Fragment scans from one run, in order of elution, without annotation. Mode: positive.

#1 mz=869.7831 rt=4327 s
mass | Int.
----- | -----
184.071 | 556
203.176 | 365
217.192 | 196
297.254 | 217
313.269 | 123
315.264 | 999
371.288 | 114
537.515 | 223
613.546 | 145
869.771 | 406

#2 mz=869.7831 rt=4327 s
mass | Int.
----- | -----
297.240 | 66
315.348 | 181
537.556 | 999
565.647 | 94
601.619 | 116
613.686 | 610
627.719 | 164
629.652 | 265
641.688 | 56
851.864 | 253

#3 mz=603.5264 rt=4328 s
mass | Int.
----- | -----
95.084 | 546
97.100 | 274
109.100 | 377
111.115 | 179
121.099 | 371
135.115 | 362
149.130 | 162
247.238 | 165
265.249 | 350
603.525 | 999

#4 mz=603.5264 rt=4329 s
mass | Int.
----- | -----
135.063 | 50
149.098 | 66
151.102 | 58
163.184 | 53
247.210 | 221
265.229 | 999
266.297 | 47
321.268 | 224
339.360 | 52
529.499 | 198

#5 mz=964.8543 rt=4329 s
mass | Int.
----- | -----
311.261 | 999
312.380 | 261
651.695 | 160
653.766 | 200
654.620 | 262
655.554 | 217
656.793 | 163
678.763 | 317
946.991 | 261
947.943 | 254

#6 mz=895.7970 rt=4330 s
mass | Int.
----- | -----
184.070 | 210
201.161 | 210
203.176 | 187
215.176 | 151
295.238 | 154
313.248 | 999
315.264 | 402
565.548 | 194
653.539 | 121
895.796 | 553

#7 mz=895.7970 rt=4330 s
mass | Int.
----- | -----
313.151 | 289
563.667 | 396
565.562 | 999
611.575 | 372
613.590 | 385
627.583 | 405
639.655 | 512
653.533 | 299
655.692 | 194
877.917 | 363

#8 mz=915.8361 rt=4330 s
mass | Int.
----- | -----
184.071 | 999
185.073 | 87
354.774 | 70
417.735 | 68
514.652 | 63
534.430 | 65
537.052 | 77
563.608 | 64
659.531 | 80
897.578 | 75

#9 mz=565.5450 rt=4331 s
mass | Int.
----- | -----
95.084 | 591
97.100 | 999
98.103 | 329
109.100 | 402
111.115 | 341
112.119 | 109
121.099 | 107
123.115 | 159
282.275 | 341
310.306 | 321

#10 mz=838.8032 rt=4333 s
mass | Int.
----- | -----
537.621 | 115
538.672 | 181
539.625 | 140
551.607 | 125
564.575 | 574
565.537 | 929
579.679 | 113
791.602 | 115
820.796 | 199
821.915 | 999

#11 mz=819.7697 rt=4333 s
mass | Int.
----- | -----
95.084 | 85
97.100 | 311
111.115 | 150
117.090 | 45
125.131 | 44
184.070 | 234
185.076 | 76
257.243 | 999
551.492 | 58
563.539 | 88

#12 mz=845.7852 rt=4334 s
mass | Int.
----- | -----
95.084 | 354
97.100 | 690
109.100 | 204
111.115 | 383
123.115 | 144
135.115 | 132
149.130 | 109
184.071 | 999
257.244 | 434
265.249 | 130

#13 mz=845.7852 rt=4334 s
mass | Int.
----- | -----
321.362 | 58
563.602 | 748
571.751 | 30
577.594 | 207
589.604 | 999
590.344 | 31
591.590 | 20
603.563 | 48
617.685 | 23
827.874 | 23

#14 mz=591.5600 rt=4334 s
mass | Int.
----- | -----
95.084 | 387
97.100 | 999
98.103 | 210
107.084 | 87
109.100 | 215
111.115 | 348
112.119 | 99
121.100 | 149
123.115 | 102
135.115 | 122

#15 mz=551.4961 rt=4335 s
mass | Int.
----- | -----
95.084 | 479
97.100 | 151
109.100 | 337
111.115 | 58
123.115 | 200
137.131 | 88
221.224 | 47
239.233 | 264
495.259 | 47
551.495 | 999

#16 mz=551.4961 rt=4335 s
mass | Int.
----- | -----
123.057 | 93
125.123 | 33
137.120 | 93
151.166 | 42
165.113 | 71
239.212 | 999
295.301 | 39
297.327 | 38
495.298 | 166

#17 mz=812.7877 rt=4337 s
mass | Int.
----- | -----
184.070 | 999
194.887 | 56
204.959 | 54
207.968 | 55
217.839 | 51
280.036 | 59
445.180 | 51
489.206 | 77
566.470 | 50
713.982 | 76

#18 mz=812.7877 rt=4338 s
mass | Int.
----- | -----
184.086 | 472
410.453 | 204
489.229 | 593
511.431 | 234
516.423 | 295
700.888 | 241
792.790 | 374
793.685 | 306
794.825 | 999
795.856 | 649

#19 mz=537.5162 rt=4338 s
mass | Int.
----- | -----
95.084 | 385
97.100 | 202
99.116 | 129
109.100 | 249
123.115 | 183
239.233 | 262
257.242 | 87
297.274 | 158
534.970 | 75
537.515 | 999

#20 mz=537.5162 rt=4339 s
mass | Int.
----- | -----
127.069 | 155
155.097 | 240
169.173 | 153
225.271 | 192
263.278 | 212
281.238 | 999
282.205 | 101
297.300 | 313
309.376 | 111
520.244 | 216

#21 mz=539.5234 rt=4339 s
mass | Int.
----- | -----
127.162 | 406
128.081 | 428
184.171 | 323
207.243 | 454
265.281 | 291
281.268 | 999
282.120 | 863
298.275 | 624
299.242 | 558
521.567 | 384

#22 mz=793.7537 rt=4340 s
mass | Int.
----- | -----
184.094 | 248
481.374 | 243
535.054 | 603
647.800 | 262
707.451 | 291
758.560 | 480
765.685 | 249
775.737 | 999
776.756 | 319
784.543 | 241

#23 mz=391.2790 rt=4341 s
mass | Int.
----- | -----
112.981 | 297
149.110 | 999
233.191 | 274
261.134 | 360
279.148 | 713
283.274 | 225
292.124 | 172
315.173 | 173
325.374 | 153
335.232 | 238

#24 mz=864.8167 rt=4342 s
mass | Int.
----- | -----
563.609 | 153
564.631 | 359
565.594 | 541
577.647 | 159
589.630 | 166
590.603 | 545
591.661 | 343
593.885 | 153
846.949 | 207
847.881 | 999

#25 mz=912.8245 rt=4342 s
mass | Int.
----- | -----
573.592 | 269
599.905 | 309
627.659 | 526
628.662 | 516
629.541 | 615
630.552 | 446
655.658 | 617
656.749 | 999
894.680 | 807
895.946 | 394

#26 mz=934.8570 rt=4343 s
mass | Int.
----- | -----
95.084 | 555
578.514 | 507
579.517 | 446
606.544 | 624
607.548 | 674
633.566 | 556
634.575 | 939
635.579 | 999
660.589 | 444
661.594 | 661

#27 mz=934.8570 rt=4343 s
mass | Int.
----- | -----
578.581 | 528
579.558 | 497
606.594 | 759
607.590 | 744
633.644 | 699
634.612 | 888
635.592 | 999
660.657 | 497
661.616 | 619
917.865 | 779

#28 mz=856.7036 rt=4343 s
mass | Int.
----- | -----
184.018 | 999
525.724 | 223
561.683 | 396
564.368 | 237
565.765 | 357
574.632 | 258
659.859 | 157
808.801 | 227
817.391 | 206
839.028 | 381

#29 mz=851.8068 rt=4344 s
mass | Int.
----- | -----
313.117 | 513
351.266 | 455
365.287 | 999
507.507 | 650
569.577 | 769
581.399 | 387
609.576 | 414
676.554 | 544
793.513 | 966
833.823 | 784

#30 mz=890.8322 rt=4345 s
mass | Int.
----- | -----
514.336 | 229
563.456 | 219
577.438 | 590
583.513 | 223
591.781 | 481
603.555 | 344
617.658 | 277
619.843 | 282
852.303 | 303
873.947 | 999

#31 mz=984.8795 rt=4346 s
mass | Int.
----- | -----
95.084 | 282
97.100 | 135
109.100 | 225
121.100 | 169
135.115 | 150
265.249 | 211
601.510 | 275
603.526 | 430
685.602 | 999
687.619 | 288

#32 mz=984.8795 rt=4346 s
mass | Int.
----- | -----
575.536 | 74
601.544 | 263
603.586 | 367
629.626 | 93
657.658 | 129
685.658 | 999
687.674 | 227
713.677 | 72
949.993 | 75
967.874 | 752

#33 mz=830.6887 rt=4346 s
mass | Int.
----- | -----
184.083 | 999
339.155 | 134
355.223 | 126
531.600 | 139
551.781 | 154
633.251 | 135
644.719 | 317
724.984 | 124
812.984 | 460
821.897 | 198

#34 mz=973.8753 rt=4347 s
mass | Int.
----- | -----
465.680 | 128
639.681 | 111
643.607 | 253
645.670 | 275
669.773 | 192
705.708 | 189
821.734 | 117
915.860 | 147
918.052 | 159
955.932 | 999

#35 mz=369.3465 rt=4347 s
mass | Int.
----- | -----
95.084 | 119
109.100 | 149
135.115 | 190
147.115 | 258
149.130 | 105
161.130 | 239
175.146 | 118
215.176 | 97
259.238 | 102
369.347 | 999

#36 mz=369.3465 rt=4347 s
mass | Int.
----- | -----
161.096 | 592
189.078 | 374
203.112 | 491
215.198 | 401
233.119 | 680
243.153 | 999
257.193 | 626
259.206 | 597
273.191 | 425
287.208 | 659

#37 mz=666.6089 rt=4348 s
mass | Int.
----- | -----
120.037 | 99
171.162 | 119
311.290 | 999
323.168 | 100
497.263 | 219
498.271 | 196
538.268 | 104
553.327 | 152
554.331 | 319
576.352 | 105

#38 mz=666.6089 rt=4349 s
mass | Int.
----- | -----
311.299 | 999
369.358 | 118
542.547 | 102
609.444 | 288
610.486 | 558
623.666 | 152
637.138 | 177
648.691 | 714
649.651 | 307
650.823 | 119

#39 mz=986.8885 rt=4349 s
mass | Int.
----- | -----
95.084 | 609
97.100 | 266
109.100 | 399
121.100 | 285
602.515 | 368
603.518 | 357
686.606 | 648
687.610 | 999
688.623 | 357
689.626 | 449

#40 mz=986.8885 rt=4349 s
mass | Int.
----- | -----
602.555 | 215
603.592 | 309
605.616 | 143
685.633 | 141
686.629 | 473
687.615 | 541
688.649 | 162
689.712 | 237
968.963 | 132
969.912 | 999

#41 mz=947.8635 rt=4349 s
mass | Int.
----- | -----
95.084 | 250
121.098 | 189
184.071 | 390
269.224 | 204
293.227 | 228
311.232 | 999
563.495 | 180
592.540 | 213
648.587 | 419
660.599 | 259

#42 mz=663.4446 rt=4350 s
mass | Int.
----- | -----
551.366 | 143
607.421 | 999

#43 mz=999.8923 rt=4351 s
mass | Int.
----- | -----
392.457 | 53
630.726 | 74
716.387 | 48
760.922 | 53
939.957 | 54
952.087 | 64
964.075 | 57
981.095 | 224
982.046 | 144
999.907 | 999

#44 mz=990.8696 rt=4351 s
mass | Int.
----- | -----
314.897 | 321
390.030 | 312
398.989 | 999
620.955 | 375
624.498 | 442
638.963 | 687
686.606 | 501
707.578 | 389
708.590 | 634
710.603 | 316

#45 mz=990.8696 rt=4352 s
mass | Int.
----- | -----
623.526 | 784
624.580 | 371
625.677 | 504
626.526 | 255
679.639 | 226
707.609 | 999
708.686 | 806
709.698 | 710
710.772 | 407
973.408 | 429

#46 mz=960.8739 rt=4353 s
mass | Int.
----- | -----
95.084 | 664
97.100 | 390
109.100 | 478
576.498 | 466
577.502 | 479
659.583 | 369
660.589 | 810
661.593 | 999
663.608 | 380
687.609 | 441

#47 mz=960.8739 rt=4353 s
mass | Int.
----- | -----
576.540 | 257
604.562 | 235
605.599 | 275
659.621 | 233
660.636 | 439
661.638 | 721
663.679 | 253
686.790 | 250
687.747 | 302
943.888 | 999

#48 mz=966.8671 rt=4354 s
mass | Int.
----- | -----
617.598 | 219
620.630 | 227
621.625 | 147
639.624 | 93
683.657 | 148
685.732 | 213
709.639 | 190
711.841 | 94
949.085 | 135
949.879 | 999

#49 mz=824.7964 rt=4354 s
mass | Int.
----- | -----
171.113 | 189
494.565 | 525
523.615 | 261
527.479 | 227
737.878 | 158
769.034 | 184
789.009 | 361
790.044 | 260
807.122 | 999
807.912 | 467

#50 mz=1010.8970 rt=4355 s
mass | Int.
----- | -----
95.084 | 810
109.100 | 543
121.100 | 380
123.115 | 361
135.115 | 372
601.510 | 628
627.525 | 377
685.603 | 306
711.619 | 950
713.634 | 999

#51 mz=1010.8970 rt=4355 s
mass | Int.
----- | -----
599.621 | 80
601.571 | 126
627.541 | 139
683.655 | 76
685.624 | 84
687.638 | 89
711.662 | 302
713.698 | 210
975.885 | 82
993.916 | 999

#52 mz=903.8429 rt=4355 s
mass | Int.
----- | -----
604.737 | 80
661.781 | 79
813.807 | 111
843.460 | 190
844.696 | 251
867.940 | 304
872.794 | 123
885.322 | 133
886.746 | 147
903.835 | 999

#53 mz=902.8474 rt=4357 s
mass | Int.
----- | -----
95.084 | 144
97.100 | 64
121.100 | 67
135.115 | 85
184.070 | 579
265.249 | 213
601.509 | 112
603.526 | 999
605.540 | 79
629.538 | 75

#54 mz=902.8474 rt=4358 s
mass | Int.
----- | -----
219.097 | 183
585.669 | 202
603.714 | 190
814.823 | 186
840.605 | 250
843.578 | 999
844.506 | 429
884.601 | 609
885.358 | 352
885.987 | 184

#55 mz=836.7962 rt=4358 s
mass | Int.
----- | -----
333.010 | 521
469.494 | 584
541.437 | 550
551.539 | 474
577.793 | 502
591.644 | 689
639.384 | 398
653.618 | 440
818.762 | 396
828.322 | 999

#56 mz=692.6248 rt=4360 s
mass | Int.
----- | -----
184.027 | 417
323.211 | 443
410.353 | 382
437.261 | 399
469.663 | 610
509.371 | 435
568.219 | 467
633.018 | 476
651.418 | 377
675.072 | 999

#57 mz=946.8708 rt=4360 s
mass | Int.
----- | -----
95.084 | 490
109.100 | 379
563.494 | 445
577.510 | 415
591.523 | 360
619.556 | 304
633.572 | 302
647.587 | 999
661.603 | 302
673.602 | 804

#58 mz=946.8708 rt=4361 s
mass | Int.
----- | -----
563.627 | 27
591.601 | 30
619.584 | 30
633.628 | 31
647.610 | 69
661.630 | 28
664.627 | 26
673.775 | 48
929.907 | 36
946.859 | 999

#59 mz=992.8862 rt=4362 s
mass | Int.
----- | -----
314.899 | 182
315.898 | 164
316.900 | 301
398.990 | 636
399.991 | 584
400.992 | 999
622.958 | 499
623.958 | 214
640.967 | 945
641.970 | 351

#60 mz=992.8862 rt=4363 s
mass | Int.
----- | -----
635.761 | 60
645.669 | 240
647.720 | 41
707.585 | 40
709.720 | 51
932.910 | 45
936.821 | 49
973.914 | 36
974.941 | 120
976.013 | 999

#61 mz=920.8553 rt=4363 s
mass | Int.
----- | -----
95.084 | 434
109.100 | 393
184.071 | 518
591.525 | 378
605.541 | 360
607.556 | 279
619.556 | 709
621.572 | 592
633.572 | 407
647.588 | 999

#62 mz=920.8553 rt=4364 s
mass | Int.
----- | -----
311.357 | 357
565.692 | 439
587.604 | 693
588.636 | 761
614.653 | 394
635.662 | 981
636.609 | 639
663.688 | 999
664.695 | 824
861.735 | 415

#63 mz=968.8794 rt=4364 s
mass | Int.
----- | -----
599.547 | 137
600.677 | 208
620.552 | 165
641.831 | 231
659.728 | 140
908.845 | 201
923.263 | 150
949.997 | 390
951.001 | 413
952.018 | 999

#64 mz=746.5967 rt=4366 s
mass | Int.
----- | -----
184.020 | 999
185.019 | 52
547.409 | 42
605.652 | 94
686.731 | 30
728.813 | 44
729.594 | 84
730.583 | 39

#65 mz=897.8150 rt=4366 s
mass | Int.
----- | -----
95.084 | 146
109.100 | 126
133.099 | 139
184.071 | 864
185.074 | 100
203.176 | 394
217.192 | 222
297.253 | 232
315.264 | 999
565.547 | 219

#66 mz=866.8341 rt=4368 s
mass | Int.
----- | -----
565.632 | 249
566.634 | 205
567.757 | 272
579.692 | 206
591.717 | 143
592.685 | 401
593.655 | 839
607.782 | 140
848.648 | 146
849.793 | 999

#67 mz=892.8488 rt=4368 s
mass | Int.
----- | -----
563.687 | 82
564.578 | 155
565.567 | 165
591.576 | 137
592.563 | 304
593.622 | 366
618.628 | 221
619.658 | 312
874.878 | 141
875.872 | 999

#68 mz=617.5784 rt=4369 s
mass | Int.
----- | -----
95.084 | 309
97.100 | 999
109.100 | 220
111.115 | 512
121.099 | 78
123.115 | 101
125.131 | 95
135.115 | 91
149.130 | 57
617.577 | 99

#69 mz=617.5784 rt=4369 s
mass | Int.
----- | -----
149.085 | 177
163.109 | 164
205.157 | 157
233.187 | 165
289.229 | 519
307.305 | 886
317.385 | 414
335.370 | 999
351.352 | 155
599.702 | 304

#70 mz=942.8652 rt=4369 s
mass | Int.
----- | -----
595.635 | 142
620.646 | 69
643.511 | 69
657.724 | 81
883.055 | 82
883.932 | 77
900.047 | 74
915.586 | 68
924.794 | 509
925.833 | 999

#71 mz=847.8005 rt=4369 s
mass | Int.
----- | -----
95.084 | 98
97.100 | 290
103.074 | 59
109.100 | 72
111.115 | 111
184.070 | 999
185.074 | 92
257.244 | 247
285.275 | 185
787.872 | 97

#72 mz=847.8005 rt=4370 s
mass | Int.
----- | -----
285.188 | 23
537.580 | 75
551.477 | 26
563.571 | 440
565.568 | 140
577.544 | 28
579.596 | 140
591.566 | 999
605.613 | 23
619.665 | 67

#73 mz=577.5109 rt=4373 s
mass | Int.
----- | -----
93.069 | 180
95.084 | 999
97.100 | 344
107.084 | 130
109.100 | 592
111.115 | 123
121.100 | 331
123.115 | 208
135.115 | 277
149.130 | 133

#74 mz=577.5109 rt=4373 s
mass | Int.
----- | -----
135.093 | 134
149.131 | 57
151.115 | 84
239.197 | 522
247.233 | 293
265.193 | 999
266.283 | 70
313.257 | 74
321.316 | 234
503.577 | 138

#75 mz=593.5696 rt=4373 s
mass | Int.
----- | -----
95.084 | 519
97.100 | 999
98.103 | 298
109.100 | 257
111.115 | 422
112.119 | 195
121.099 | 183
123.115 | 161
266.252 | 149
593.573 | 714

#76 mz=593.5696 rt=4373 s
mass | Int.
----- | -----
156.180 | 371
169.139 | 599
184.193 | 557
253.258 | 471
254.293 | 403
292.260 | 726
307.276 | 640
309.269 | 795
310.292 | 999
336.393 | 358

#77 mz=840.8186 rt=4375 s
mass | Int.
----- | -----
344.183 | 211
563.657 | 375
637.939 | 239
735.110 | 364
781.636 | 522
804.975 | 283
817.616 | 377
822.717 | 999
823.819 | 341
824.570 | 296

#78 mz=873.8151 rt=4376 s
mass | Int.
----- | -----
537.613 | 76
563.567 | 426
577.570 | 79
589.637 | 190
591.634 | 786
603.693 | 150
605.585 | 196
617.642 | 999
619.661 | 154
631.621 | 123

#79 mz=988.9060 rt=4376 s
mass | Int.
----- | -----
95.084 | 999
97.100 | 470
109.100 | 609
110.103 | 214
111.115 | 228
121.099 | 507
123.115 | 313
135.115 | 382
149.130 | 214
689.625 | 358

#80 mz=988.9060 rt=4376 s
mass | Int.
----- | -----
603.629 | 204
604.581 | 553
605.610 | 376
660.628 | 139
687.685 | 357
688.687 | 917
689.677 | 999
715.689 | 170
970.901 | 371
972.031 | 616

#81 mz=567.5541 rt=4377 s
mass | Int.
----- | -----
137.112 | 399
169.201 | 559
170.221 | 835
183.195 | 409
197.202 | 618
253.273 | 903
254.243 | 999
255.297 | 705
292.332 | 711
311.315 | 756

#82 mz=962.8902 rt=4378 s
mass | Int.
----- | -----
95.084 | 497
109.100 | 319
577.511 | 264
578.514 | 798
579.517 | 746
661.601 | 272
662.607 | 829
663.610 | 999
688.622 | 614
689.626 | 875

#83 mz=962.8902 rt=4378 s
mass | Int.
----- | -----
577.571 | 350
578.582 | 815
579.564 | 626
606.708 | 190
661.684 | 368
662.699 | 819
663.694 | 999
688.693 | 587
689.755 | 719
945.951 | 708

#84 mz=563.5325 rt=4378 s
mass | Int.
----- | -----
95.084 | 208
97.100 | 576
109.100 | 135
111.115 | 357
123.115 | 92
125.131 | 107
135.115 | 54
137.130 | 58
265.250 | 70
563.532 | 999

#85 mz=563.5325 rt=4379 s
mass | Int.
----- | -----
123.087 | 135
163.146 | 127
205.215 | 104
263.242 | 120
281.285 | 574
289.311 | 608
297.341 | 171
307.327 | 999
323.369 | 159
545.629 | 218

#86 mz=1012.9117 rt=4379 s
mass | Int.
----- | -----
95.084 | 345
109.100 | 264
135.115 | 193
265.249 | 226
601.510 | 274
603.526 | 440
629.541 | 237
685.603 | 206
713.634 | 999
715.650 | 330

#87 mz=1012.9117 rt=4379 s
mass | Int.
----- | -----
601.558 | 245
603.583 | 355
629.595 | 197
631.622 | 105
685.682 | 212
687.665 | 115
713.685 | 999
715.689 | 225
977.935 | 85
995.948 | 772

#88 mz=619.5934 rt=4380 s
mass | Int.
----- | -----
93.068 | 99
95.084 | 504
97.100 | 999
107.084 | 75
109.100 | 233
111.115 | 395
121.099 | 150
123.115 | 113
125.131 | 67
135.115 | 162

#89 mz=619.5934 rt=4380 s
mass | Int.
----- | -----
183.213 | 167
233.238 | 208
253.303 | 148
309.383 | 255
321.383 | 159
345.396 | 306
363.384 | 999
373.444 | 294
391.469 | 310
601.592 | 288

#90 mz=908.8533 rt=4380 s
mass | Int.
----- | -----
95.084 | 128
97.100 | 83
109.100 | 102
123.115 | 71
184.070 | 999
267.264 | 65
579.526 | 86
607.557 | 853
635.587 | 229
663.620 | 59

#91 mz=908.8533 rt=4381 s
mass | Int.
----- | -----
311.056 | 229
565.821 | 248
587.628 | 402
607.651 | 932
617.558 | 361
625.558 | 302
635.616 | 517
656.618 | 250
886.178 | 304
890.973 | 999

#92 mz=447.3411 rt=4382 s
mass | Int.
----- | -----
99.057 | 116
141.044 | 623
148.969 | 39
288.156 | 44
289.099 | 999
307.123 | 251
387.239 | 33
405.175 | 25
429.366 | 113
431.161 | 53

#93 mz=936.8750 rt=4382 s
mass | Int.
----- | -----
95.084 | 512
97.100 | 309
109.100 | 443
578.514 | 342
579.518 | 329
635.581 | 469
636.592 | 533
637.595 | 601
662.607 | 779
663.610 | 999

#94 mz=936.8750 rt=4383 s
mass | Int.
----- | -----
552.536 | 851
578.629 | 973
579.610 | 769
607.656 | 958
636.656 | 560
637.861 | 999
662.920 | 842
663.767 | 823
919.383 | 666
920.071 | 632

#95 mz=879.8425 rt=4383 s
mass | Int.
----- | -----
379.149 | 320
543.520 | 403
597.701 | 625
753.536 | 319
768.055 | 564
789.873 | 309
820.680 | 925
848.179 | 711
861.902 | 999
863.674 | 416

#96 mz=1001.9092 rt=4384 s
mass | Int.
----- | -----
634.699 | 52
673.604 | 210
675.132 | 55
720.802 | 44
816.692 | 36
956.715 | 46
969.912 | 44
983.751 | 172
985.060 | 89
1001.916 | 999

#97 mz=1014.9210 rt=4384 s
mass | Int.
----- | -----
93.069 | 215
95.084 | 999
96.088 | 234
97.100 | 382
107.084 | 196
109.100 | 644
111.115 | 191
121.100 | 427
123.115 | 317
135.115 | 324

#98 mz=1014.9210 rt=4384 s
mass | Int.
----- | -----
602.588 | 277
603.595 | 233
630.620 | 213
713.749 | 193
714.729 | 577
715.724 | 507
716.741 | 260
717.787 | 220
996.958 | 603
997.982 | 999

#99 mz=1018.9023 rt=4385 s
mass | Int.
----- | -----
95.085 | 614
111.115 | 442
390.027 | 999
532.762 | 419
624.479 | 410
713.630 | 694
714.642 | 570
735.605 | 684
736.626 | 975
738.648 | 515

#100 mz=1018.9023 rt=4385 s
mass | Int.
----- | -----
623.655 | 437
624.675 | 338
625.628 | 274
651.520 | 257
673.780 | 822
735.688 | 999
736.782 | 739
738.800 | 515
1001.075 | 422
1001.963 | 916

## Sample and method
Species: Homo sapiens
Mass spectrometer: LTQ Orbitrap Velos
Treatment: pandemic H1N1 influenza virus (Cal04)
Method: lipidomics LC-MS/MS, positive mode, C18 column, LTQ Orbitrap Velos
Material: cultured lung cells, lipid extract
Time: 7 h
Strain: Calu-3
Extract: MPLEx chloroform/methanol, organic phase (lipids)
Data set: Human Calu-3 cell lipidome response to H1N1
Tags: omics, lipidomics, H7N9
